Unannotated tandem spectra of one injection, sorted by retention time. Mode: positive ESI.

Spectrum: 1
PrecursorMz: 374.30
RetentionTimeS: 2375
mz: [374.36, 374.30, 374.24, 374.08, 372.29, 370.14, 369.79, 356.27, 356.24, 351.22, 334.14, 314.79, 307.18, 286.01, 283.28, 255.23, 245.05, 241.83, 227.24, 216.03, 161.54, 143.63, 128.59, 121.10, 109.87, 89.81, 74.53, 67.01]
intensity: [13, 100, 13, 4, 21, 8, 7, 14, 9, 9, 7, 13, 12, 13, 11, 15, 11, 6, 13, 15, 12, 13, 6, 17, 2, 15, 9, 16]

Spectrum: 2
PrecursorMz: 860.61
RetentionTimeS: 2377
mz: [860.61, 860.48, 858.58, 857.58, 856.60, 841.47, 802.55, 798.48, 795.51, 792.49, 760.41, 678.55, 677.54, 677.53, 656.59, 526.34, 515.26, 405.60, 199.16, 186.07, 184.07, 151.15, 147.11, 146.98, 146.52, 123.62, 109.10, 46.51]
intensity: [90, 39, 77, 71, 55, 35, 38, 35, 37, 62, 36, 71, 54, 78, 41, 38, 45, 48, 38, 46, 100, 34, 35, 70, 52, 36, 38, 35]

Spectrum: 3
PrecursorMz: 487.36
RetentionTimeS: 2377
mz: [487.35, 487.24, 487.00, 485.39, 485.33, 485.28, 485.21, 485.10, 484.31, 484.25, 480.37, 478.02, 463.23, 456.71, 450.74, 446.29, 445.27, 431.27, 429.33, 422.43, 388.25, 367.30, 346.88, 320.31, 206.05, 177.13, 173.73, 151.13]
intensity: [100, 12, 13, 32, 41, 17, 17, 10, 16, 14, 11, 10, 15, 14, 18, 12, 13, 11, 10, 10, 14, 9, 17, 13, 10, 13, 9, 19]

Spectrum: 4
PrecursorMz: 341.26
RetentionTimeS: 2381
mz: [341.65, 341.33, 341.26, 341.15, 339.26, 339.20, 338.41, 338.23, 337.97, 327.18, 325.96, 280.25, 270.67, 265.27, 257.83, 235.04, 232.10, 230.87, 217.51, 160.56, 156.14, 147.15, 137.10, 130.07, 98.02, 90.06, 89.77, 77.36]
intensity: [4, 9, 100, 7, 12, 5, 5, 4, 7, 6, 7, 4, 5, 5, 5, 7, 9, 5, 5, 4, 5, 4, 8, 8, 5, 5, 5, 4]

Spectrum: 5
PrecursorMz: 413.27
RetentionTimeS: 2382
mz: [413.35, 413.28, 411.31, 411.27, 411.16, 410.96, 396.33, 378.29, 372.20, 323.13, 244.07, 205.10, 149.13]
intensity: [50, 100, 27, 26, 27, 28, 19, 21, 39, 20, 29, 19, 32]

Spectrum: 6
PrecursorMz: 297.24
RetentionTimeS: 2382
mz: [297.24, 297.16, 297.07, 285.25, 282.14, 274.69, 268.64, 263.22, 226.95, 185.07, 139.56]
intensity: [100, 22, 23, 8, 20, 3, 20, 24, 20, 18, 29]

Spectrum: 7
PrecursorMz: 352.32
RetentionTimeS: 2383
mz: [352.33, 352.31, 352.25, 352.22, 350.30, 350.14, 336.33, 336.30, 335.29, 333.72, 327.33, 318.31, 303.16, 290.25, 236.69, 235.53, 179.15, 171.56, 157.68, 151.15, 151.09, 142.02, 134.10, 95.09, 91.39, 74.26, 73.50]
intensity: [46, 66, 38, 24, 41, 30, 14, 14, 100, 25, 5, 42, 21, 20, 29, 19, 30, 44, 34, 22, 44, 31, 35, 34, 32, 27, 5]

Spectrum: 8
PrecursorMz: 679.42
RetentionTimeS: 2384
mz: [679.59, 679.50, 679.42, 677.53, 677.43, 624.39, 578.17, 546.24, 538.45, 536.48, 506.97, 491.99, 482.32, 461.79, 402.23, 347.22, 319.26, 265.97, 262.51, 234.47, 184.08, 169.04, 167.97, 154.16, 153.48, 119.70, 109.61, 53.86]
intensity: [5, 7, 100, 5, 20, 4, 4, 4, 5, 4, 4, 4, 4, 5, 4, 4, 4, 5, 5, 5, 12, 4, 5, 4, 4, 5, 4, 5]

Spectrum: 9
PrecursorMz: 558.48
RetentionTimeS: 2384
mz: [558.49, 558.41, 558.35, 556.86, 556.45, 556.38, 556.34, 555.35, 554.88, 542.49, 538.68, 538.20, 516.32, 507.53, 502.29, 501.31, 499.28, 497.29, 423.77, 404.94, 390.22, 354.21, 352.89, 323.82, 312.30, 237.07, 233.19, 173.07]
intensity: [100, 8, 12, 14, 8, 10, 10, 9, 13, 9, 14, 7, 8, 7, 7, 11, 8, 12, 10, 10, 8, 9, 8, 9, 9, 9, 8, 10]

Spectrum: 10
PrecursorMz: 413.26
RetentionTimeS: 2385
mz: [413.35, 413.26, 412.99, 411.31, 410.38, 408.83, 374.19, 373.17, 364.78, 356.19, 354.23, 353.23, 349.50, 343.22, 333.16, 301.14, 285.22, 276.72, 258.05, 249.99, 246.15, 236.28, 171.00, 155.22, 141.67, 51.26, 50.17]
intensity: [29, 100, 7, 40, 15, 11, 27, 30, 24, 20, 22, 15, 23, 16, 38, 16, 21, 26, 18, 4, 25, 23, 24, 18, 7, 9, 30]

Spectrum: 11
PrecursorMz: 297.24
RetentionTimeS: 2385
mz: [297.48, 297.34, 297.24, 297.18, 295.33, 295.14, 269.24, 256.14, 255.15, 253.17, 253.11, 246.31, 226.95, 215.16, 213.31, 184.11, 183.13, 148.61, 135.23, 134.06, 127.33, 87.04, 80.44, 75.03]
intensity: [2, 3, 100, 12, 9, 7, 5, 3, 7, 6, 10, 3, 7, 4, 2, 6, 5, 3, 4, 8, 3, 5, 4, 7]

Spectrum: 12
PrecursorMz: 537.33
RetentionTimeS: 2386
mz: [537.39, 537.33, 535.81, 535.62, 519.51, 519.18, 519.01, 518.48, 489.30, 482.44, 458.04, 407.32, 400.20, 284.30, 280.27, 266.29, 262.25, 256.26, 253.14, 231.13, 226.95, 210.18, 207.18, 185.07, 184.07, 163.90, 105.07, 95.83]
intensity: [36, 91, 21, 23, 37, 21, 22, 100, 22, 22, 22, 22, 21, 21, 36, 21, 59, 23, 22, 23, 27, 28, 30, 24, 24, 26, 24, 22]

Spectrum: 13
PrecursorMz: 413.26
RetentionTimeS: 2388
mz: [413.31, 413.27, 413.22, 413.08, 411.37, 411.32, 410.30, 377.29, 368.54, 354.24, 353.25, 351.25, 345.15, 342.39, 340.08, 301.15, 300.66, 300.22, 299.48, 291.16, 257.03, 240.03, 215.46, 209.14, 208.10, 159.09, 120.95, 110.99]
intensity: [60, 100, 28, 20, 12, 24, 29, 20, 15, 22, 48, 20, 16, 35, 17, 29, 15, 21, 15, 26, 24, 23, 21, 28, 28, 21, 23, 28]

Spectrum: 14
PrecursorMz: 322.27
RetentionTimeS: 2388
mz: [322.32, 322.27, 320.30, 320.26, 320.22, 320.03, 263.05, 251.17, 240.45, 235.46, 233.34, 207.03, 157.14, 138.11, 53.93, 49.15, 49.09]
intensity: [29, 100, 23, 7, 23, 8, 15, 13, 43, 22, 30, 28, 32, 36, 30, 4, 16]

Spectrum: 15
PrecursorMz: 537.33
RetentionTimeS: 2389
mz: [537.51, 537.48, 537.41, 537.33, 537.19, 535.40, 535.33, 534.34, 523.52, 519.31, 518.50, 502.43, 500.48, 489.30, 377.19, 370.21, 309.13, 301.13, 290.03, 270.97, 266.28, 264.27, 262.25, 256.27, 254.27, 184.07, 170.05, 104.11]
intensity: [12, 13, 14, 100, 14, 14, 12, 18, 19, 12, 33, 12, 14, 13, 13, 15, 13, 13, 14, 15, 14, 13, 26, 17, 13, 26, 12, 19]

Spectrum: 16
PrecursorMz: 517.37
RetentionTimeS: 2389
mz: [517.37, 515.84, 515.44, 515.36, 515.27, 497.34, 485.26, 471.20, 461.38, 455.40, 455.32, 450.37, 447.27, 427.38, 423.69, 394.66, 390.25, 313.03, 312.99, 312.04, 308.27, 303.57, 263.12, 261.13, 199.61, 182.11, 158.96, 118.78]
intensity: [100, 35, 28, 74, 46, 23, 29, 28, 17, 25, 46, 27, 21, 28, 18, 23, 19, 25, 21, 26, 18, 23, 25, 23, 23, 26, 24, 35]

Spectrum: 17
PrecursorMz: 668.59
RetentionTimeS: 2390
mz: [668.72, 668.59, 668.47, 666.44, 666.40, 665.56, 665.36, 665.33, 665.29, 664.48, 650.41, 648.38, 647.89, 621.07, 604.53, 600.29, 528.75, 524.40, 466.32, 384.39, 375.31, 374.30, 366.20, 320.21, 312.33, 243.20, 187.09, 184.07]
intensity: [21, 100, 39, 17, 21, 19, 39, 17, 16, 18, 18, 16, 19, 16, 15, 22, 21, 22, 15, 16, 15, 24, 22, 20, 17, 15, 19, 22]

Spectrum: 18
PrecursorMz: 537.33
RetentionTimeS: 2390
mz: [537.61, 537.41, 537.34, 534.81, 533.83, 522.58, 519.33, 518.50, 518.43, 473.43, 455.99, 407.26, 369.17, 309.71, 280.26, 264.12, 262.28, 262.25, 256.26, 213.16, 205.37, 184.07, 171.07, 164.14, 121.82, 104.11, 99.84, 99.68]
intensity: [36, 24, 100, 29, 25, 23, 22, 72, 21, 31, 22, 31, 26, 29, 22, 23, 26, 70, 24, 29, 27, 21, 25, 26, 22, 28, 26, 25]

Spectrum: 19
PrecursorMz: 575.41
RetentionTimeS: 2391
mz: [575.74, 575.48, 575.40, 575.28, 573.84, 573.48, 573.44, 573.40, 572.36, 572.24, 571.59, 529.37, 524.38, 520.43, 450.25, 396.31, 374.30, 366.61, 322.01, 311.94, 305.17, 301.21, 277.16, 237.15, 187.15, 179.06, 124.93, 104.10]
intensity: [37, 36, 100, 43, 44, 37, 38, 54, 36, 37, 44, 39, 45, 37, 35, 41, 41, 37, 38, 54, 43, 46, 43, 36, 55, 38, 56, 51]

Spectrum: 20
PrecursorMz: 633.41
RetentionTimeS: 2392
mz: [633.51, 633.50, 633.41, 631.66, 631.60, 631.48, 631.44, 630.61, 617.70, 617.48, 591.37, 590.14, 587.44, 567.45, 468.40, 453.21, 376.28, 374.29, 350.18, 345.27, 335.72, 322.15, 299.15, 282.06, 232.15, 226.97, 107.09, 101.10]
intensity: [33, 72, 100, 30, 26, 29, 38, 27, 29, 27, 35, 27, 29, 27, 25, 28, 26, 25, 25, 30, 27, 32, 28, 33, 40, 32, 30, 51]

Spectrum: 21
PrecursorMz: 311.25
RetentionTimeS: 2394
mz: [311.63, 311.31, 311.26, 310.97, 309.60, 309.36, 309.29, 309.20, 309.13, 308.79, 294.28, 267.28, 251.15, 177.02, 169.08, 87.78, 59.35]
intensity: [18, 16, 100, 20, 8, 8, 20, 29, 37, 28, 23, 8, 11, 20, 23, 4, 26]

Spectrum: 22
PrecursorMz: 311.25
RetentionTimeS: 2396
mz: [311.38, 311.26, 311.16, 309.23, 309.22, 309.19, 309.13, 308.39, 286.84, 283.54, 251.45, 251.34, 152.47, 142.55, 82.93]
intensity: [25, 100, 17, 30, 28, 13, 13, 12, 19, 22, 9, 13, 22, 3, 26]

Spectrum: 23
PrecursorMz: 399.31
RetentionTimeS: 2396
mz: [399.65, 399.46, 399.31, 399.24, 399.21, 397.56, 397.42, 397.39, 397.32, 397.27, 397.18, 396.42, 394.85, 392.44, 357.28, 355.32, 344.17, 292.27, 253.25, 221.23, 198.19, 110.05]
intensity: [17, 12, 100, 22, 22, 23, 10, 17, 33, 17, 26, 21, 23, 14, 22, 21, 17, 28, 30, 20, 12, 28]

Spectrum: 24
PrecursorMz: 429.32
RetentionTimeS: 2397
mz: [429.39, 429.32, 429.27, 429.21, 427.69, 427.38, 427.33, 427.30, 427.25, 427.20, 426.36, 416.19, 389.30, 364.27, 336.27, 311.30, 275.10, 266.12, 215.04, 135.11, 60.66, 47.19]
intensity: [18, 100, 39, 12, 12, 25, 30, 42, 49, 22, 11, 19, 26, 3, 24, 14, 19, 18, 29, 11, 26, 3]

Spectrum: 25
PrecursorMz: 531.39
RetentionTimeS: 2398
mz: [531.50, 531.39, 531.38, 531.30, 529.49, 529.35, 528.40, 528.29, 518.51, 515.40, 487.45, 444.52, 440.15, 436.29, 431.07, 393.34, 384.16, 327.16, 311.66, 275.16, 263.06, 246.94, 235.15, 206.22, 187.98, 137.05, 107.58, 45.20]
intensity: [11, 32, 100, 16, 15, 42, 18, 21, 13, 16, 14, 15, 11, 23, 21, 24, 14, 14, 9, 17, 21, 8, 22, 18, 17, 19, 3, 24]

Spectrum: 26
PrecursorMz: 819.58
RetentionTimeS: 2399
mz: [819.67, 819.59, 819.50, 819.47, 817.59, 817.53, 816.63, 816.56, 816.40, 815.55, 809.58, 783.40, 759.49, 757.53, 638.48, 636.50, 635.51, 634.53, 613.55, 516.43, 429.27, 214.16, 184.07, 147.98, 146.98, 127.05, 119.99, 93.50]
intensity: [40, 69, 27, 26, 45, 50, 34, 26, 21, 46, 27, 22, 25, 26, 26, 47, 75, 33, 35, 25, 21, 22, 100, 21, 70, 20, 22, 22]

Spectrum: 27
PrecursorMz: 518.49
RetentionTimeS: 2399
mz: [518.50, 518.37, 516.42, 516.36, 515.36, 513.04, 501.48, 501.32, 392.20, 388.09, 373.22, 372.22, 293.23, 262.26, 262.23, 240.25, 236.16, 202.24, 113.19, 93.08]
intensity: [38, 100, 52, 39, 45, 52, 48, 52, 14, 16, 41, 31, 34, 17, 49, 33, 47, 31, 7, 54]

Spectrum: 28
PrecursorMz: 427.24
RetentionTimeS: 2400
mz: [427.32, 427.25, 425.31, 425.20, 424.34, 402.49, 386.25, 379.17, 361.07, 345.19, 339.25, 336.29, 315.11, 289.26, 285.01, 227.01, 215.09, 189.26, 189.13, 150.50, 121.10, 83.17, 53.41]
intensity: [28, 100, 43, 13, 29, 9, 12, 15, 17, 35, 13, 31, 30, 26, 22, 18, 43, 9, 10, 16, 28, 39, 4]

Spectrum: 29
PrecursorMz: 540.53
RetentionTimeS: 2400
mz: [540.54, 540.41, 540.31, 538.42, 537.35, 537.26, 532.46, 524.50, 523.53, 522.64, 522.53, 519.51, 484.57, 439.22, 285.28, 284.30, 281.28, 280.27, 266.28, 262.25, 256.28, 255.29, 153.00, 149.04, 138.12, 104.11, 77.44, 50.74]
intensity: [93, 59, 50, 86, 66, 55, 86, 69, 89, 49, 97, 50, 61, 49, 55, 61, 76, 65, 74, 88, 100, 53, 51, 74, 54, 59, 61, 53]

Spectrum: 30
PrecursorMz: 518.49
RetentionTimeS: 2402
mz: [518.48, 518.38, 518.23, 516.45, 516.38, 516.33, 515.35, 513.47, 500.52, 474.32, 403.36, 381.33, 340.74, 280.27, 264.26, 263.27, 257.17, 182.15, 141.09]
intensity: [47, 100, 49, 32, 29, 26, 13, 12, 37, 49, 37, 41, 6, 43, 30, 57, 6, 40, 38]

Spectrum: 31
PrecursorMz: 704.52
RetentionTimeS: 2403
mz: [704.52, 704.45, 702.53, 702.50, 697.51, 646.37, 562.48, 559.52, 521.30, 375.23, 374.26, 374.22, 373.21, 352.48, 311.27, 308.22, 260.87, 193.03, 185.08, 184.29, 184.07, 152.09, 148.37, 125.00, 120.95, 104.29, 58.43, 45.89]
intensity: [20, 4, 4, 8, 4, 5, 4, 3, 3, 7, 5, 28, 100, 4, 4, 4, 4, 4, 16, 4, 62, 3, 3, 3, 3, 3, 4, 4]

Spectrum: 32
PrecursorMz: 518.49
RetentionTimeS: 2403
mz: [518.50, 518.37, 518.32, 516.42, 516.35, 515.27, 510.31, 504.30, 502.51, 494.91, 492.12, 488.50, 472.39, 452.32, 447.23, 413.15, 412.39, 409.24, 385.27, 359.69, 358.95, 358.30, 356.63, 337.23, 301.20, 263.27, 262.25, 260.36]
intensity: [35, 91, 44, 45, 100, 53, 30, 47, 49, 34, 58, 34, 44, 42, 25, 52, 31, 62, 38, 22, 38, 34, 23, 34, 26, 26, 56, 31]

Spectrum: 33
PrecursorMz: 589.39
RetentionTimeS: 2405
mz: [589.52, 589.40, 589.13, 587.52, 587.43, 587.36, 587.28, 586.51, 586.44, 586.35, 586.30, 556.86, 499.36, 472.36, 452.34, 447.38, 426.32, 412.29, 285.27, 276.19, 250.22, 225.10, 167.06, 149.09, 146.99, 136.82, 119.10, 62.51]
intensity: [31, 100, 24, 36, 33, 28, 43, 34, 22, 20, 31, 27, 29, 34, 22, 25, 37, 45, 39, 19, 39, 22, 35, 21, 35, 22, 42, 37]

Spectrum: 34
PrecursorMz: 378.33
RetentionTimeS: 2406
mz: [378.34, 378.26, 378.26, 378.23, 378.20, 376.30, 375.29, 375.22, 360.48, 346.09, 319.52, 319.14, 307.74, 303.05, 299.15, 215.18, 209.03]
intensity: [100, 28, 34, 25, 21, 28, 38, 12, 5, 30, 53, 32, 29, 40, 32, 39, 33]

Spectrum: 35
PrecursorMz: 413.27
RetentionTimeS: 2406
mz: [413.27, 413.22, 411.33, 411.29, 411.25, 411.14, 397.31, 396.30, 371.16, 369.40, 353.25, 319.35, 299.07, 263.20, 210.97, 143.10, 134.11, 64.22, 63.52]
intensity: [100, 23, 36, 41, 13, 25, 33, 29, 34, 19, 36, 38, 10, 8, 26, 20, 30, 31, 5]

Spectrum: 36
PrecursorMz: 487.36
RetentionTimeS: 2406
mz: [487.36, 487.28, 487.20, 485.35, 484.37, 483.72, 479.72, 472.68, 448.35, 445.32, 445.27, 428.07, 412.02, 378.38, 374.22, 361.74, 346.30, 306.27, 246.11, 219.09, 216.26, 215.01, 214.08, 176.98, 162.04, 159.32, 158.96, 135.01]
intensity: [100, 11, 12, 10, 11, 14, 12, 12, 11, 16, 16, 9, 8, 16, 12, 9, 15, 18, 19, 11, 11, 16, 12, 15, 19, 12, 11, 16]

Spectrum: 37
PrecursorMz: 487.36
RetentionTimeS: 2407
mz: [487.73, 487.36, 487.30, 487.04, 485.48, 485.38, 485.33, 485.28, 485.15, 485.09, 484.78, 468.32, 462.54, 447.28, 415.20, 408.48, 373.22, 367.45, 342.83, 313.80, 301.51, 285.19, 271.76, 184.07, 141.07, 137.02]
intensity: [25, 100, 79, 19, 26, 31, 33, 25, 22, 19, 28, 25, 5, 31, 19, 9, 58, 20, 25, 12, 22, 28, 33, 34, 37, 42]

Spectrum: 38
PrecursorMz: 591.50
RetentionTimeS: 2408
mz: [591.60, 591.55, 591.49, 591.41, 589.39, 588.90, 588.37, 576.39, 574.48, 573.45, 565.32, 555.37, 549.47, 526.27, 509.87, 475.07, 453.17, 392.47, 375.83, 289.09, 279.21, 265.97, 259.15, 249.19, 221.19, 147.12, 129.41, 101.76]
intensity: [23, 36, 46, 30, 100, 22, 18, 21, 24, 23, 19, 25, 17, 22, 21, 24, 28, 19, 27, 26, 29, 28, 29, 27, 24, 26, 29, 18]

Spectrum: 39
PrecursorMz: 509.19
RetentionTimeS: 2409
mz: [509.39, 509.33, 509.25, 507.38, 507.33, 507.30, 506.41, 506.37, 465.30, 443.36, 442.21, 441.20, 437.26, 409.24, 393.38, 381.92, 377.28, 376.47, 374.21, 373.26, 373.21, 371.25, 367.30, 343.32, 326.10, 261.53, 219.22, 209.76]
intensity: [19, 21, 20, 100, 24, 33, 24, 24, 22, 20, 27, 11, 15, 21, 40, 19, 24, 19, 34, 19, 68, 34, 25, 18, 21, 31, 20, 5]

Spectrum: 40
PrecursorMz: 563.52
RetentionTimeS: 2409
mz: [563.53, 563.42, 563.33, 561.55, 561.49, 560.53, 560.50, 560.42, 560.36, 559.51, 549.38, 531.49, 528.41, 525.26, 492.67, 490.34, 477.70, 449.26, 390.87, 388.37, 382.60, 373.22, 356.37, 251.02, 231.92, 223.15, 193.57, 184.07]
intensity: [100, 45, 33, 27, 54, 45, 41, 55, 34, 25, 30, 28, 41, 39, 35, 31, 30, 39, 34, 31, 32, 32, 41, 38, 34, 36, 38, 45]

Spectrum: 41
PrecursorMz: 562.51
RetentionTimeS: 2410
mz: [562.86, 562.52, 562.45, 560.55, 560.49, 560.39, 560.30, 559.49, 559.39, 558.48, 542.31, 493.41, 476.34, 453.27, 447.23, 434.58, 329.24, 319.23, 285.24, 266.15, 264.28, 263.26, 226.94, 222.15, 222.11, 184.08, 179.14, 142.94]
intensity: [17, 100, 15, 23, 19, 14, 21, 22, 26, 16, 15, 16, 16, 13, 16, 13, 15, 23, 17, 15, 19, 13, 15, 16, 16, 21, 25, 21]

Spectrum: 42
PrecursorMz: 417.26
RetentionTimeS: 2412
mz: [417.49, 417.42, 417.35, 417.27, 415.34, 415.29, 415.25, 415.17, 414.33, 414.28, 410.48, 407.18, 359.23, 353.05, 335.94, 335.17, 308.49, 301.20, 287.12, 228.30, 225.07, 209.19, 192.48, 191.10, 161.10, 135.09]
intensity: [16, 9, 14, 100, 17, 15, 13, 13, 10, 7, 15, 13, 18, 13, 14, 14, 19, 12, 19, 13, 12, 12, 15, 11, 13, 17]

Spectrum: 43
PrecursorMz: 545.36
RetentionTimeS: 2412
mz: [545.59, 545.36, 545.29, 543.44, 543.40, 543.37, 542.56, 542.31, 542.26, 526.50, 506.53, 502.88, 491.41, 454.23, 375.28, 367.31, 364.15, 344.34, 300.88, 295.64, 286.30, 268.30, 233.16, 217.66, 196.18, 150.05, 85.88, 47.77]
intensity: [12, 100, 13, 18, 19, 16, 15, 15, 21, 13, 15, 16, 16, 15, 16, 21, 18, 18, 17, 16, 15, 14, 21, 15, 15, 21, 16, 16]

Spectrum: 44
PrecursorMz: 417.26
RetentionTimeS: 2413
mz: [417.36, 417.31, 417.26, 417.21, 415.35, 415.22, 414.43, 414.34, 414.26, 412.64, 408.34, 400.39, 359.94, 352.33, 350.28, 349.22, 342.43, 329.20, 296.12, 231.35, 212.99, 209.16, 198.72, 178.58, 167.43, 158.18, 155.66, 108.81]
intensity: [19, 44, 100, 20, 25, 28, 19, 25, 33, 11, 22, 14, 14, 19, 22, 18, 27, 36, 36, 24, 20, 23, 10, 18, 20, 4, 27, 24]

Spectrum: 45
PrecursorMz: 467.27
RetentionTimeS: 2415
mz: [467.51, 467.37, 467.28, 465.38, 465.32, 464.31, 452.36, 448.40, 435.57, 431.27, 427.27, 425.24, 417.63, 406.90, 403.29, 403.28, 400.54, 399.26, 397.31, 351.22, 347.12, 341.26, 311.46, 300.20, 282.14, 264.22, 141.08, 136.11]
intensity: [9, 14, 100, 11, 11, 19, 8, 8, 8, 14, 16, 9, 8, 7, 9, 9, 7, 13, 11, 8, 9, 12, 8, 8, 8, 7, 11, 10]

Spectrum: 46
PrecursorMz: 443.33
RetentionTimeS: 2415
mz: [443.45, 443.39, 443.34, 443.24, 441.30, 441.16, 440.33, 439.23, 438.59, 436.58, 427.30, 375.23, 374.30, 374.20, 373.22, 347.18, 318.07, 242.93, 209.19, 145.02, 117.05, 93.49]
intensity: [15, 10, 100, 9, 8, 11, 17, 6, 3, 3, 9, 8, 10, 7, 21, 4, 2, 6, 10, 11, 10, 2]

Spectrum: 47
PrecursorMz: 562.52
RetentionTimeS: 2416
mz: [562.51, 562.43, 562.37, 560.48, 560.38, 560.32, 560.14, 559.50, 559.41, 559.30, 543.38, 529.70, 521.32, 475.39, 389.72, 359.14, 317.19, 280.27, 276.83, 271.17, 228.05, 222.15, 197.08, 191.09, 184.08, 184.06, 158.96, 142.94]
intensity: [100, 24, 20, 25, 35, 22, 20, 41, 24, 21, 21, 19, 19, 17, 20, 16, 22, 16, 16, 21, 18, 24, 16, 22, 16, 18, 16, 27]

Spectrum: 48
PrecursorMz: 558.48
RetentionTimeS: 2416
mz: [558.49, 558.17, 556.42, 556.36, 555.84, 555.82, 555.43, 555.35, 542.99, 512.56, 508.44, 507.58, 501.34, 489.34, 435.25, 427.28, 419.25, 388.20, 374.16, 366.20, 327.06, 312.87, 254.14, 245.28, 223.15, 222.14, 182.10, 120.96]
intensity: [100, 15, 20, 22, 19, 25, 17, 20, 16, 18, 20, 26, 15, 22, 17, 20, 17, 17, 16, 20, 22, 17, 20, 15, 33, 32, 22, 23]

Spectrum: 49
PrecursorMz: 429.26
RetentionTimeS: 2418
mz: [429.32, 429.26, 429.11, 427.30, 427.25, 426.38, 426.30, 419.34, 418.59, 408.53, 388.31, 383.26, 383.16, 382.14, 375.25, 373.24, 353.88, 317.13, 315.15, 261.18, 251.17, 226.95, 179.13, 179.00, 135.03, 133.41]
intensity: [87, 90, 31, 100, 36, 38, 24, 23, 21, 27, 41, 21, 15, 18, 19, 36, 22, 17, 23, 33, 29, 36, 10, 45, 39, 16]

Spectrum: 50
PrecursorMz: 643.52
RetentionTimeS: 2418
mz: [643.89, 643.53, 643.41, 641.60, 641.46, 640.41, 640.38, 629.61, 628.59, 495.26, 467.38, 422.23, 406.17, 376.18, 359.16, 356.04, 349.25, 347.16, 305.23, 281.29, 264.28, 262.25, 244.27, 234.16, 205.10, 184.07, 170.66, 107.66]
intensity: [26, 68, 50, 27, 28, 28, 23, 24, 42, 25, 25, 30, 36, 22, 28, 28, 23, 29, 28, 23, 23, 100, 25, 22, 26, 26, 32, 25]

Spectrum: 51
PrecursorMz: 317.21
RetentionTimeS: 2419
mz: [317.21, 317.13, 315.22, 315.15, 282.35, 258.69, 254.20, 173.13, 155.06]
intensity: [100, 32, 23, 38, 43, 5, 37, 29, 46]

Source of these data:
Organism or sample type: Mus musculus
Mass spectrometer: maXis
Material: intestine
Study: Autism MIA mouse model 20140808
